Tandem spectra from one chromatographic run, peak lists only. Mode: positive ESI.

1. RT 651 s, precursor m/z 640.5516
84.9949 16
144.0775 6
177.1411 5
195.1534 6
297.1940 21
298.1956 5
637.4824 28
638.4877 20
638.5336 32
640.5511 100

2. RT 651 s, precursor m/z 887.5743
531.2369 13
559.2314 9
591.2598 100
592.2637 41
593.2672 9
608.2637 14
609.2700 47
610.2734 19
869.5630 10
887.5745 24

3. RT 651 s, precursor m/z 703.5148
286.1302 1
322.1538 1
350.1519 1
479.2557 3
480.2611 1
591.3859 17
592.3884 6
593.3940 1
701.5338 1
703.5144 100

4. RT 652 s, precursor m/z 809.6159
527.3541 1
806.6114 1
807.6190 2
809.6161 100

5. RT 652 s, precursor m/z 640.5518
84.9948 15
177.1414 7
195.1533 7
267.2537 6
297.1933 24
353.1987 16
637.4827 56
638.4839 35
638.5342 34
640.5508 100

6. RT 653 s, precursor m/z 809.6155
527.3516 1
528.3569 1
583.2560 1
806.6113 1
807.6174 2
809.6153 100

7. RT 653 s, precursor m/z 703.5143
461.2479 1
479.2589 3
480.2623 1
535.3315 1
591.3870 16
592.3882 6
593.4005 1
700.5500 1
701.5299 2
703.5143 100

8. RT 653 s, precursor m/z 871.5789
104.0760 19
533.2531 26
534.2556 18
591.2624 14
592.2661 30
593.2737 76
594.2770 30
869.5626 25
869.6404 17
871.5771 100

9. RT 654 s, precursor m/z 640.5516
84.9942 14
112.0450 5
144.0775 6
177.1409 7
195.1525 5
295.1772 5
297.1932 19
637.4843 9
638.5356 32
640.5506 100

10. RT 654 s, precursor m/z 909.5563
537.2241 24
555.2345 19
556.2396 12
581.2115 18
587.2648 17
613.2401 19
614.2459 10
631.2535 100
632.2555 35
909.5557 90

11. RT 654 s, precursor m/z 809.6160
195.0777 1
210.1666 1
334.2693 1
527.3554 2
555.2163 1
583.2550 1
685.4632 1
806.6096 2
807.6117 2
809.6162 100

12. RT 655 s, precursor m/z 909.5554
537.2253 22
538.2281 13
555.2348 23
581.2172 13
587.2632 16
613.2417 21
631.2526 100
632.2558 47
633.2585 13
909.5556 97

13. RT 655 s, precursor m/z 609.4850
99.0129 4
323.1812 4
325.2031 7
352.2487 3
354.2675 5
357.2284 4
606.4792 3
606.5459 4
607.4700 15
609.4827 100

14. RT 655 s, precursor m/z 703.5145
293.0863 10
352.2483 5
416.2490 18
417.2549 7
444.3044 9
591.3864 16
700.5621 8
701.5207 17
701.5697 12
703.5153 100

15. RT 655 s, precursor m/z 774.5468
104.0753 16
120.9372 18
163.9845 30
463.2180 14
633.5238 16
731.4987 55
732.5031 28
771.5740 18
772.5751 100
774.5421 48

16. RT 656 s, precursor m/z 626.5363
84.9942 19
99.0128 8
144.0767 3
209.1714 3
239.2182 3
311.2095 15
370.2839 2
623.0309 7
624.5233 5
626.5358 100

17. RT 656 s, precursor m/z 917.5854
552.2704 10
565.2421 10
579.2594 34
580.2645 18
607.2546 23
639.2819 65
640.2858 30
885.5583 43
886.5624 28
917.5855 100

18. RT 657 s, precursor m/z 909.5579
537.2255 23
555.2384 27
581.2131 15
587.2581 14
613.2418 15
614.2496 11
631.2543 100
632.2557 44
633.2576 9
909.5557 89

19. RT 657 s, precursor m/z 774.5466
104.0762 25
120.9369 18
163.9848 25
307.2865 14
463.2193 15
633.5274 23
731.5005 47
732.5046 30
772.5768 100
774.5469 55

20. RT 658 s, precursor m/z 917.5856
552.2717 14
565.2450 14
579.2600 41
580.2639 19
607.2543 31
639.2824 77
640.2858 32
885.5585 47
886.5628 31
917.5858 100

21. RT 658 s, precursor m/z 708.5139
439.1972 16
495.2625 80
496.2656 27
551.3264 99
552.3304 35
607.3919 100
608.3949 46
663.4543 81
664.4590 39
665.4622 9

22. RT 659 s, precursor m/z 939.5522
555.1879 11
601.2293 100
602.2324 55
603.2283 25
629.2265 25
630.2278 16
660.2432 19
661.2450 14
879.5323 11
939.5577 10

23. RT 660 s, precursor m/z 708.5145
439.1980 15
495.2628 83
496.2662 27
551.3270 100
552.3301 37
607.3910 100
608.3943 41
663.4549 78
664.4572 38
665.4613 9

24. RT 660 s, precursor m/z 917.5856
552.2717 15
565.2425 16
579.2588 53
580.2631 28
607.2539 25
639.2820 86
640.2847 35
885.5624 39
886.5609 24
917.5859 100

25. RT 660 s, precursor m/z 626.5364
84.9947 15
99.0127 9
209.1709 3
311.2103 15
312.2139 4
457.3633 2
623.0314 10
624.0375 3
624.5139 5
626.5353 100

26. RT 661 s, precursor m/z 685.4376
682.6021 1
685.4380 100

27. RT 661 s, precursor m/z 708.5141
439.1977 15
495.2624 81
496.2671 28
551.3268 100
552.3304 38
607.3907 90
608.3937 41
663.4540 71
664.4578 35
665.4611 9

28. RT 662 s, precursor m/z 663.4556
383.1329 6
439.1982 35
440.2010 10
495.2617 100
496.2667 33
551.3257 66
552.3298 23
607.3925 31
608.3960 14
663.4564 14

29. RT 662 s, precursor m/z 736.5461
74.0609 100
291.1440 12
293.1949 9
428.3661 18
429.3659 15
605.4545 8
733.5204 8
733.5801 17
734.5919 18
736.5517 47

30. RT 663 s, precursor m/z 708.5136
439.1974 17
495.2623 87
496.2640 28
551.3260 100
552.3325 40
607.3913 89
608.3935 36
609.3939 8
663.4544 63
664.4578 36

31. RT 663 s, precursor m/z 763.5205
97.0442 5
101.0391 100
102.0441 4
102.0967 23
156.0775 4
319.1786 3
547.4757 4
707.4965 3
760.6020 8
761.5916 16

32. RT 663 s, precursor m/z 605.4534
269.2144 2
325.2053 3
348.2867 2
349.2624 2
352.2540 4
602.4871 4
602.5517 3
603.4035 3
603.4980 5
605.4539 100

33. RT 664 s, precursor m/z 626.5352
84.9946 18
99.0126 12
239.2185 4
311.2107 11
312.2103 3
370.2867 3
623.0309 6
624.0308 3
624.5192 5
626.5351 100

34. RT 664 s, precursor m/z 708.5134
439.1979 17
495.2615 83
496.2643 30
551.3260 100
552.3300 38
607.3892 88
608.3936 35
639.4936 11
663.4552 78
664.4555 29

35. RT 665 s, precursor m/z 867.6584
585.3983 1
591.2579 22
592.2644 9
593.2623 1
766.5494 1
796.5243 2
797.5350 1
864.6524 1
865.6551 2
867.6581 100

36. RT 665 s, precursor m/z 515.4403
107.0502 2
131.0579 2
209.0588 2
256.2450 2
274.2656 2
283.2491 3
513.2835 3
513.3572 2
513.4233 19
515.4387 100

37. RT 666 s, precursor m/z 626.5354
84.9944 15
99.0123 11
144.0757 4
209.1723 3
311.2106 12
312.2168 2
623.0334 8
624.0367 3
624.5231 6
626.5365 100

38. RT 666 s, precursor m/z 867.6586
343.1738 1
585.3990 2
591.2544 2
592.2584 2
766.5422 1
796.5226 2
797.5229 1
864.6473 2
865.6526 2
867.6594 100

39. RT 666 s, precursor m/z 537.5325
254.2313 1
281.2805 19
282.2657 100
283.2690 22
284.2735 2
299.2930 22
300.2983 5
310.2950 1
535.5184 1
537.5318 3

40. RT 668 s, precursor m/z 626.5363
84.9953 16
99.0132 9
144.0772 5
191.1596 2
209.1713 2
311.2094 15
339.2419 2
623.0326 6
624.5206 5
626.5355 100

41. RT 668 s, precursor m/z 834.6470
830.6539 1
831.6306 1
832.6340 1
834.6489 100

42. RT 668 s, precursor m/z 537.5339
264.2563 4
281.2815 13
282.2654 100
283.2680 23
284.2751 3
299.2917 19
300.2985 4
535.3303 2
535.5163 3
537.5344 2

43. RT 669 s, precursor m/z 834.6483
496.3218 1
831.6418 1
832.6411 1
834.6470 100

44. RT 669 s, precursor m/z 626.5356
84.9949 17
99.0121 5
144.0758 3
209.1703 3
239.2187 3
311.2100 12
312.2133 3
623.0299 3
624.5209 4
626.5357 100

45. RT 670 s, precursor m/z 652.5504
84.9939 21
95.0518 5
121.0729 6
165.1408 4
207.1496 4
339.2424 12
394.2898 7
398.3152 5
650.5363 79
652.5533 100

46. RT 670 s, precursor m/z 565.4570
135.0924 3
147.0882 3
157.0762 4
173.1105 3
307.1921 17
308.1946 4
309.2063 15
310.2102 5
563.4451 18
565.4579 100

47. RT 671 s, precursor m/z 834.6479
831.6299 1
832.5906 1
832.6533 1
834.6475 100

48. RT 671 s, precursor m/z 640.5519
84.9948 16
144.0758 5
177.1422 6
195.1526 6
267.2518 4
285.2673 5
297.1928 25
298.1973 5
638.5349 21
640.5516 100

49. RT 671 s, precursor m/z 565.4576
133.0733 2
159.0934 2
161.1099 2
282.2663 3
307.1910 6
309.2075 13
310.2086 2
563.3886 2
563.4490 9
565.4568 100

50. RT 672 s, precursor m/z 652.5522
84.9945 20
144.0750 9
157.0249 5
191.1569 4
237.2032 4
339.2417 13
565.4560 5
649.5276 6
650.5351 58
652.5503 100

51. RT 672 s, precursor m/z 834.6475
205.0988 1
339.1788 1
487.3961 1
563.4681 1
777.5013 1
789.5046 1
820.6342 1
831.6076 2
832.6269 2
834.6485 100

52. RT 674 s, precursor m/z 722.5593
104.0760 19
105.0785 1
132.0744 9
178.0860 1
466.3100 2
472.3629 1
685.4338 5
686.4401 2
719.5755 3
722.5591 100

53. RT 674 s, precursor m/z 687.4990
84.9945 3
279.1067 100
280.1084 13
683.5998 2
684.5250 5
684.6039 8
685.4372 64
685.5618 4
685.6115 5
687.4976 85

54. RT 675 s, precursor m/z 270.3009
91.0219 10
93.0378 13
105.0389 15
119.0564 10
131.0578 15
145.0754 18
157.0765 11
186.2002 52
226.2352 19
270.3008 100

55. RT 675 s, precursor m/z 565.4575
107.0543 2
109.0700 1
121.0736 1
149.1068 1
252.2547 2
264.2533 14
265.2587 3
282.2668 3
309.2072 3
565.4581 100

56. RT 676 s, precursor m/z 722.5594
104.0758 21
132.0754 10
178.0844 2
319.1734 1
466.3154 1
472.3575 1
551.3264 1
685.4385 3
719.5479 2
722.5591 100

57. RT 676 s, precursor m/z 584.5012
107.0549 12
147.0903 11
159.0939 10
161.1085 15
213.1440 12
269.2108 17
286.2396 14
327.2181 59
328.2495 15
584.5018 100

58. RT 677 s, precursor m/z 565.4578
95.0541 2
107.0554 2
133.0743 1
149.1080 2
252.2524 3
264.2540 25
265.2574 5
282.2641 5
309.2061 4
565.4580 100

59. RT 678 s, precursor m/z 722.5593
104.0765 18
132.0736 5
133.0760 1
178.0856 2
472.3570 1
685.4404 4
686.4431 1
719.5541 1
719.5880 2
722.5590 100

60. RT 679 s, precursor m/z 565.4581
107.0538 3
252.2542 3
264.2536 31
265.2551 5
282.2668 6
309.2069 11
310.2075 3
563.3831 3
563.4379 11
565.4568 100

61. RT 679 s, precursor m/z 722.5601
104.0757 22
132.0747 7
165.0654 1
178.0871 3
319.1751 2
685.4419 6
686.4399 1
719.5666 3
720.5834 2
722.5598 100

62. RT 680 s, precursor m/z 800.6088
104.0763 16
132.0751 9
178.0860 2
184.0514 6
355.1827 2
738.5049 4
797.5261 7
797.6069 3
798.5931 10
800.6066 100

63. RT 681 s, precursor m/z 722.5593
86.0628 1
104.0763 23
132.0748 11
178.0854 2
319.1770 2
472.3617 1
685.4395 6
719.5758 3
720.5604 2
722.5587 100

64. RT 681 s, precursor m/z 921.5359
625.2212 100
626.2245 42
627.2186 39
628.2252 15
643.2308 47
644.2339 20
645.2292 19
903.5276 12
919.6895 19
921.5317 13

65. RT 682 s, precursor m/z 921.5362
625.2211 100
626.2241 42
627.2205 47
628.2223 12
643.2309 41
644.2330 16
645.2308 17
903.5266 10
919.6901 15
921.5363 13

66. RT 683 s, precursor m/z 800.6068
104.0763 20
132.0736 6
184.0515 3
565.4535 2
731.5760 2
796.5258 2
797.5291 7
797.5826 3
798.5916 8
800.6071 100

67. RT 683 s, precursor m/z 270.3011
102.0964 6
184.1859 4
186.1995 47
187.2033 4
226.2345 12
227.2361 3
268.2473 7
270.3008 100

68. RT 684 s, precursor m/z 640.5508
84.9941 15
144.0761 4
177.1414 4
195.1542 5
285.2646 3
295.1760 5
297.1937 22
298.1961 6
638.5343 22
640.5507 100

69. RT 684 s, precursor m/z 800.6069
104.0762 17
132.0749 3
178.0852 2
184.0531 2
731.5773 2
797.5353 6
797.6030 2
797.6454 2
798.5944 9
800.6072 100

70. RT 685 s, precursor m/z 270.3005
85.0679 2
102.0963 5
153.0295 2
184.1837 2
186.2005 32
187.2033 4
226.2345 16
254.2331 2
268.2494 3
270.3004 100

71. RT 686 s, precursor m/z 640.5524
84.9946 12
99.0116 3
112.0456 3
144.0751 5
177.1423 5
195.1542 9
297.1931 22
298.1964 4
638.5362 18
640.5513 100

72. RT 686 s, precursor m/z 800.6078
104.0759 16
105.0796 2
132.0745 10
184.0522 3
738.4999 2
796.5228 2
797.5288 6
797.6075 2
798.5892 5
800.6066 100

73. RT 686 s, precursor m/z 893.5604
538.2340 2
539.2391 100
540.2444 37
541.2477 9
583.2330 3
614.2516 4
615.2576 22
616.2599 7
617.2650 2
893.5569 26

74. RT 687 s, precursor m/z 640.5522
84.9944 13
109.0713 3
144.0760 3
177.1411 4
195.1545 6
295.1775 3
297.1938 21
298.1960 5
638.5339 25
640.5508 100

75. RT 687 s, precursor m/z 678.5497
358.2994 18
359.3053 4
422.3003 45
423.3027 14
424.2980 3
614.5463 24
615.5497 9
675.5231 3
676.5455 6
678.5485 100

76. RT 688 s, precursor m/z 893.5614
539.2390 100
540.2420 42
541.2441 6
542.2381 2
583.2289 4
614.2531 4
615.2579 24
616.2614 9
617.2609 2
893.5605 30

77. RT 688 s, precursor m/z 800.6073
104.0762 18
105.0789 2
132.0748 8
184.0520 3
733.5926 2
797.5341 7
797.6240 2
798.5392 2
798.5914 6
800.6079 100

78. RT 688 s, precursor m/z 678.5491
358.2994 20
359.3029 5
422.3000 60
423.3028 16
424.2978 4
614.5476 27
615.5527 13
675.5206 3
676.5463 6
678.5481 100

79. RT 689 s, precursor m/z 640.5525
84.9950 14
144.0757 5
177.1404 4
195.1531 5
267.2535 2
295.1771 3
297.1932 21
298.1979 4
638.5358 18
640.5517 100

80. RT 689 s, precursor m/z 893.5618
539.2399 100
540.2426 43
541.2443 8
583.2324 2
584.2339 2
614.2484 4
615.2577 22
616.2598 10
617.2711 2
893.5602 32

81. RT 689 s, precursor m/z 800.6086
104.0762 19
132.0743 8
178.0837 2
184.0514 3
452.3591 2
738.5023 2
797.5309 5
798.5435 3
798.5895 6
800.6078 100

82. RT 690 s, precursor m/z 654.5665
84.9948 19
144.0762 5
165.1417 4
237.2048 6
289.1641 6
336.3163 15
339.2437 18
651.5327 18
652.5503 78
654.5642 100

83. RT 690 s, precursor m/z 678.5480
358.2988 20
359.3051 4
422.3001 61
423.3028 18
424.3010 4
614.5498 25
615.5523 10
675.5222 7
676.5434 5
678.5486 100

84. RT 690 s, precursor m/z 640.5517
84.9948 15
144.0762 4
177.1416 3
195.1528 6
267.2520 3
285.2651 4
297.1940 21
298.1970 5
638.5359 21
640.5521 100

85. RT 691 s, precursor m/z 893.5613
538.2335 2
539.2399 100
540.2436 40
541.2473 6
542.2350 2
583.2310 3
614.2494 3
615.2584 20
616.2594 7
893.5627 31

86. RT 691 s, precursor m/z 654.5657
84.9941 18
144.0764 7
289.1672 5
336.3136 8
339.2422 11
340.2474 5
398.3192 5
651.5417 14
652.5538 74
654.5660 100

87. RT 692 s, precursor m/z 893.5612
539.2391 100
540.2431 37
541.2452 7
583.2321 3
614.2521 3
615.2582 21
616.2606 8
617.2589 2
764.5157 1
893.5619 28

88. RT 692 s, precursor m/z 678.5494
358.2993 14
422.2997 46
423.3027 10
424.3040 4
614.5491 23
615.5522 10
617.4760 6
675.5238 5
676.5436 6
678.5480 100

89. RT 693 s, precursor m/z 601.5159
109.0727 3
147.0921 3
285.2065 4
345.2649 54
346.2711 15
347.2702 3
598.5174 4
599.5001 7
599.5643 4
601.5144 100

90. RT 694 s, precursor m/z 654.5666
84.9943 21
123.0890 4
144.0765 5
237.2035 5
339.2431 13
340.2455 5
396.3041 4
651.5414 9
652.5490 65
654.5677 100

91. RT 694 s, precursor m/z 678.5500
84.9945 9
358.2993 14
422.2985 41
423.3001 13
541.4528 10
614.5502 18
615.5458 11
617.4742 13
676.5532 12
678.5484 100

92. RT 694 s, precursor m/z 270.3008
83.0512 2
86.0649 2
102.0966 3
148.0611 2
184.1834 3
186.2016 25
226.2338 14
227.2406 2
268.2476 4
270.3018 100

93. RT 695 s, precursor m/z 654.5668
84.9947 18
144.0762 4
219.1935 3
237.2052 4
339.2436 11
340.2440 4
398.3159 4
651.5380 10
652.5530 62
654.5659 100

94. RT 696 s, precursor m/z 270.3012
97.0675 3
102.0974 4
184.1873 4
186.2006 37
187.2045 10
226.2332 18
227.2419 6
231.1095 2
268.2533 6
270.3013 100

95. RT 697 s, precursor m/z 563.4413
121.0728 5
133.0742 7
149.0714 5
161.0701 10
285.2094 7
307.1903 18
560.5140 16
561.3893 6
561.4839 21
563.4417 100

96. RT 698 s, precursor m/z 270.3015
102.0965 3
145.0753 2
158.1690 3
186.2000 29
187.2032 5
199.0820 2
226.2362 16
227.2423 4
268.2467 2
270.3015 100

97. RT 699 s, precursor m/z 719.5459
104.0762 32
132.0749 18
169.0238 8
428.3667 15
463.2997 18
551.5054 8
573.4866 8
589.4429 5
717.5748 5
719.5471 100

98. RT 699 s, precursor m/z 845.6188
279.0737 8
297.0828 5
355.1819 3
673.4749 3
733.4955 3
785.5975 5
786.6069 4
842.6561 11
843.6589 9
845.6191 100

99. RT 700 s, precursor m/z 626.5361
84.9945 20
99.0124 10
144.0751 3
191.1592 4
209.1704 5
257.2325 3
311.2109 15
312.2106 3
623.0298 6
626.5348 100

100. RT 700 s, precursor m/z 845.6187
279.0711 9
280.0750 3
297.0853 7
355.1740 4
733.4861 4
785.5976 6
786.5941 3
842.6531 13
843.6558 8
845.6179 100

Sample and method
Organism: Lobophytum sp.
MS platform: maXis
Sample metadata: material: soft coral extract
Data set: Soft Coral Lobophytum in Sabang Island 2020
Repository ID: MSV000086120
